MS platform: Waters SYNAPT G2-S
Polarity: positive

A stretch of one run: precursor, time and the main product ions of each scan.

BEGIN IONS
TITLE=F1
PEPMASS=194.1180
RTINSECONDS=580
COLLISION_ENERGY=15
135.046 999
182.926 548
140.965 486
194.118 433
114.944 392
180.036 354
135.034 336
137.042 327
133.053 283
149.137 283
108.042 274
117.056 256
154.028 256
140.905 230
111.094 210
114.948 209
131.026 194
116.903 186
136.045 186
142.001 177
170.060 168
149.827 133
END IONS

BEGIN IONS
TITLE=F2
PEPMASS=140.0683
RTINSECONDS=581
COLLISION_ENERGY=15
128.064 999
END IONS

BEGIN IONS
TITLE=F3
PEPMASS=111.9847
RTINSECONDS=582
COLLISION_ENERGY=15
109.449 999
110.071 599
END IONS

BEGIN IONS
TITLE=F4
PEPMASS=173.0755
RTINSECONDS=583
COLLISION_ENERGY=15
157.104 999
144.078 743
146.882 717
157.039 717
113.964 508
132.958 384
END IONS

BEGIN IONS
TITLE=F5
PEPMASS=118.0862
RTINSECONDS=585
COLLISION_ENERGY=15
118.087 999
113.294 81
END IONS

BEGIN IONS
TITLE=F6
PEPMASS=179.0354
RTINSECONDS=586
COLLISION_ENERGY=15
136.022 999
103.958 808
122.981 458
151.021 437
147.116 312
105.952 291
END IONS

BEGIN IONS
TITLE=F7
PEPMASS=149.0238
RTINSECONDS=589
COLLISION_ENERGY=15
132.102 999
146.091 841
106.034 786
131.065 542
124.983 515
133.053 515
END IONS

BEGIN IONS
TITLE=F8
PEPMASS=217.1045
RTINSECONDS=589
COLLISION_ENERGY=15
141.011 999
116.929 788
200.106 711
165.109 615
186.051 615
201.043 500
169.012 403
131.046 400
187.111 288
END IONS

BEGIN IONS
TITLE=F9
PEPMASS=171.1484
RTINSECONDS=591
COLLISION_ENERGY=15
114.946 999
145.859 534
135.161 495
137.102 456
155.070 407
138.850 301
104.860 223
145.965 184
118.963 175
100.081 145
132.996 145
108.086 136
END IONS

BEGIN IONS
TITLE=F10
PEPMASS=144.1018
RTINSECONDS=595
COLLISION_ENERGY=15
118.067 999
144.099 888
END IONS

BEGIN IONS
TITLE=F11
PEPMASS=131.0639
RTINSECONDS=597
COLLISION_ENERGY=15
106.067 999
131.066 913
116.537 327
END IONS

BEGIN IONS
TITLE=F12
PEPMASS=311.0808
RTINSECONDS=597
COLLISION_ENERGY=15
169.077 999
306.854 904
270.193 688
194.884 500
282.037 486
141.056 432
311.083 432
236.136 405
110.948 189
END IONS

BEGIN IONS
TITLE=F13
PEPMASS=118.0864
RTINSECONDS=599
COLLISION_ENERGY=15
118.085 999
114.901 291
105.035 151
END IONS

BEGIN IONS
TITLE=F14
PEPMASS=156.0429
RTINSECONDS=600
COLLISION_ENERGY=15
114.948 999
113.074 853
142.053 832
138.908 583
117.073 437
END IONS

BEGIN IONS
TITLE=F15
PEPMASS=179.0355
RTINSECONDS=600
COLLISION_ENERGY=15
122.980 999
120.055 666
119.946 583
117.055 546
END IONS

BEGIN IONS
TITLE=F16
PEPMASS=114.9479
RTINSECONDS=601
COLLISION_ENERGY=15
114.976 999
END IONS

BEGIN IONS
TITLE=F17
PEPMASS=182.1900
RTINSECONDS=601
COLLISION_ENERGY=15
124.049 999
119.999 615
166.037 615
165.143 512
END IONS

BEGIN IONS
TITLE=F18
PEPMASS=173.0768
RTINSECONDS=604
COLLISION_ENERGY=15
141.069 999
114.947 488
END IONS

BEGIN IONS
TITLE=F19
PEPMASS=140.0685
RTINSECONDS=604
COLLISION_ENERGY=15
106.676 999
END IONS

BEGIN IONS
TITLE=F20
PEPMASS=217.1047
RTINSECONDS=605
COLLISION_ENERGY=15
163.182 999
115.862 706
202.927 639
160.085 626
170.124 519
159.107 440
114.979 410
148.019 400
187.143 400
204.112 360
189.946 346
162.855 306
138.173 266
108.054 226
155.932 213
186.884 200
142.117 186
END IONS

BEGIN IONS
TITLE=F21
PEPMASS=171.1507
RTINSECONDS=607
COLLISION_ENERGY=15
113.053 999
140.986 894
142.018 802
101.926 769
152.063 769
147.122 736
114.948 635
139.020 635
146.866 635
155.021 533
102.089 468
END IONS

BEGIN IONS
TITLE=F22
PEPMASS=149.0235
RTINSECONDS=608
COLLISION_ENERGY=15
99.998 999
145.009 913
104.883 850
131.082 629
117.986 566
125.947 440
END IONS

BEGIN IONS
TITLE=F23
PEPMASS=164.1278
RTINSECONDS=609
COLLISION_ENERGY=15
154.812 999
128.023 494
113.996 332
162.185 289
133.114 247
152.133 161
122.096 150
161.816 150
END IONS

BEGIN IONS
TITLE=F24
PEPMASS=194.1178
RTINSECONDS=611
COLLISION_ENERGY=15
107.049 999
135.044 679
186.195 443
154.985 391
101.036 371
194.119 330
183.819 299
118.067 268
181.090 267
136.874 237
191.902 227
114.947 216
141.898 216
106.028 155
114.135 155
178.033 144
END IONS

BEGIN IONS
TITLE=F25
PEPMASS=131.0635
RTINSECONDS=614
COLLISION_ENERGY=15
105.068 999
END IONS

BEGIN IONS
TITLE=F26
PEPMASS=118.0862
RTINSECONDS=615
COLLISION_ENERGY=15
118.085 999
100.127 206
END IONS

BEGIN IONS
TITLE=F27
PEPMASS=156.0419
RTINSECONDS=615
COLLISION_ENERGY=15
130.197 999
END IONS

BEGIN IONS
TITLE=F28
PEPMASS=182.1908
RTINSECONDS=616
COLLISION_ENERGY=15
102.461 999
END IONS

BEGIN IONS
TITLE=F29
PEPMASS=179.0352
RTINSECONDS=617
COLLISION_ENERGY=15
121.960 999
163.053 785
163.087 589
103.955 462
164.109 375
120.978 250
END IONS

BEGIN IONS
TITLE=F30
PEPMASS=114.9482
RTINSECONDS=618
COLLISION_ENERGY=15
106.773 999
102.576 954
112.665 658
102.884 514
END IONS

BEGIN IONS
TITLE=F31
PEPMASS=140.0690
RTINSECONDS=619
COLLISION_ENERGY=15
100.097 999
112.056 825
END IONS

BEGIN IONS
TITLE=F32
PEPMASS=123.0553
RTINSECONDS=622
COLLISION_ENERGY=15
123.056 999
107.061 581
105.033 465
END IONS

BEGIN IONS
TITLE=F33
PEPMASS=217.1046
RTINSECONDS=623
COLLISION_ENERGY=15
190.120 999
202.077 714
END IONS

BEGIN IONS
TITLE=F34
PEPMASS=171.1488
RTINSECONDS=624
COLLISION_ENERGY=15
155.061 999
154.089 872
128.911 659
140.130 531
112.952 361
END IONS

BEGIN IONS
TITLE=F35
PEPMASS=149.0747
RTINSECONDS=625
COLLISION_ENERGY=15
131.062 999
129.661 823
108.962 279
END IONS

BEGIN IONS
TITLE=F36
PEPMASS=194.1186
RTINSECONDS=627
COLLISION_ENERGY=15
135.043 999
137.045 839
137.041 665
103.113 562
114.948 417
107.049 367
194.122 310
115.980 253
156.976 241
152.048 172
114.943 118
END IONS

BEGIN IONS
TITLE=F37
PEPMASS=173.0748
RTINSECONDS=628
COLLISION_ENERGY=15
139.074 999
157.185 749
135.998 678
157.041 678
114.946 662
173.076 500
END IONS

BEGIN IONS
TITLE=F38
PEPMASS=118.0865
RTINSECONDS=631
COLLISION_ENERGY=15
118.086 999
END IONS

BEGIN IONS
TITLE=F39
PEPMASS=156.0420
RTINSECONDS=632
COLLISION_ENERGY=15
115.054 999
113.950 805
END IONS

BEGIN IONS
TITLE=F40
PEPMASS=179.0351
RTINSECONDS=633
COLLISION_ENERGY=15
100.112 999
163.063 925
154.004 851
166.052 703
151.052 555
END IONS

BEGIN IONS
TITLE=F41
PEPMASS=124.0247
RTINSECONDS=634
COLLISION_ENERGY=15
107.269 999
112.936 879
111.124 343
117.649 269
102.260 209
END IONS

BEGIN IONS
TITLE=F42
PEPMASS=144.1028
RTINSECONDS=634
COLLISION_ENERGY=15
132.099 999
133.858 694
128.065 472
111.100 278
144.101 264
END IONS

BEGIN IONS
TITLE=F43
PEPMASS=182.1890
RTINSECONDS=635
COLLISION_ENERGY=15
170.074 999
103.009 928
148.021 604
END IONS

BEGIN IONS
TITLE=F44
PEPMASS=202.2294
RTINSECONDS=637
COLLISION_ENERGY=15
156.885 999
102.037 410
198.133 403
161.913 342
136.912 324
128.059 307
158.070 254
159.060 254
143.072 175
162.030 158
104.940 140
190.231 131
187.159 123
END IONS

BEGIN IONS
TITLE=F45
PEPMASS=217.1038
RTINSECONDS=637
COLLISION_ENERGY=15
143.086 999
174.106 854
126.066 525
201.110 490
136.085 412
200.046 381
173.193 363
169.079 291
203.143 272
END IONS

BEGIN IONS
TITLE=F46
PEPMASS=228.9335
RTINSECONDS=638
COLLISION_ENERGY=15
207.833 999
104.141 861
226.977 558
164.997 539
174.802 539
216.911 480
174.129 392
137.056 284
172.085 264
163.080 245
186.104 245
132.069 186
184.138 186
184.855 186
149.093 176
112.918 147
155.945 147
213.105 147
END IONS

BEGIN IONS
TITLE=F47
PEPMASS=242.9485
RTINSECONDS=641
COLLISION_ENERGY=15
154.935 999
131.086 881
111.961 585
END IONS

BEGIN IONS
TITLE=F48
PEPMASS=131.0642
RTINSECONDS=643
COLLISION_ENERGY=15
116.038 999
103.215 580
111.817 418
131.065 349
END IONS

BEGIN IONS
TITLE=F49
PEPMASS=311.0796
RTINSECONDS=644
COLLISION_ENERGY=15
105.067 999
246.104 629
130.927 537
177.164 537
257.860 407
END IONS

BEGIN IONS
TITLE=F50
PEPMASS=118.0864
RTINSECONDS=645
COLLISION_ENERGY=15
118.086 999
109.267 146
END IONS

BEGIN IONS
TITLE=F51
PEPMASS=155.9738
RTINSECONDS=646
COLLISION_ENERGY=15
129.072 999
135.960 812
113.954 551
106.907 437
END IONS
